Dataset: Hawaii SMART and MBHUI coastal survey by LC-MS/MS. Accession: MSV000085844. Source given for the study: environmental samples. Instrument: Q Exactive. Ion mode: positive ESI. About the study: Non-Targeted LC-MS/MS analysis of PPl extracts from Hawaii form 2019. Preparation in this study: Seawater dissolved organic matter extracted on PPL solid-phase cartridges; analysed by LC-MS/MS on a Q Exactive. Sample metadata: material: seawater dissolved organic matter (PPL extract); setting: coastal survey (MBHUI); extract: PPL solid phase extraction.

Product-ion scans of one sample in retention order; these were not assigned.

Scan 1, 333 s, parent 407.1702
- 157.1016 1687
- 171.1169 1613
- 255.1386 2126
- 269.1534 1731
- 283.1328 1567
- 297.1484 2163
- 325.1437 2517
- 343.1540 3411
- 361.1655 1906
- 371.1464 2324
- 371.1896 1597
- 389.1546 3206
- 389.2071 2465
- 407.1680 10000

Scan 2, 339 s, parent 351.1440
- 157.1014 2981
- 171.1170 3206
- 199.1120 3096
- 201.1122 7622
- 241.1222 3621
- 259.1330 3879
- 269.1539 3296
- 287.1282 5327
- 287.1641 4194
- 305.1386 4026
- 315.1594 4407
- 333.1331 5981
- 333.1711 4609
- 351.1421 10000

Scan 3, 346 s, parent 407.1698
- 107.0859 1473
- 145.1012 1649
- 157.1012 1599
- 255.1381 1465
- 297.1489 1779
- 315.1594 1936
- 325.1432 1769
- 343.1541 2683
- 343.1914 1772
- 361.1650 1676
- 371.1475 2517
- 389.1556 3430
- 389.1984 1870
- 407.1683 10000

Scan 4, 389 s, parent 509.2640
- 98.9847 8657
- 143.0105 10000
- 255.1357 1055

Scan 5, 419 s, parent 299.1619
- 89.0603 2263
- 98.9847 10000
- 125.0000 425
- 187.0367 6519

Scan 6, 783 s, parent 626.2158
- 91.0579 9131
- 167.0559 1272
- 223.0635 5698
- 225.0435 4729
- 268.9781 2113
- 281.0509 1370
- 285.0096 7881
- 299.0617 8589
- 303.0205 1583
- 355.0701 10000
- 359.0280 4663
- 371.1016 2554
- 373.0807 1752
- 429.0906 1492
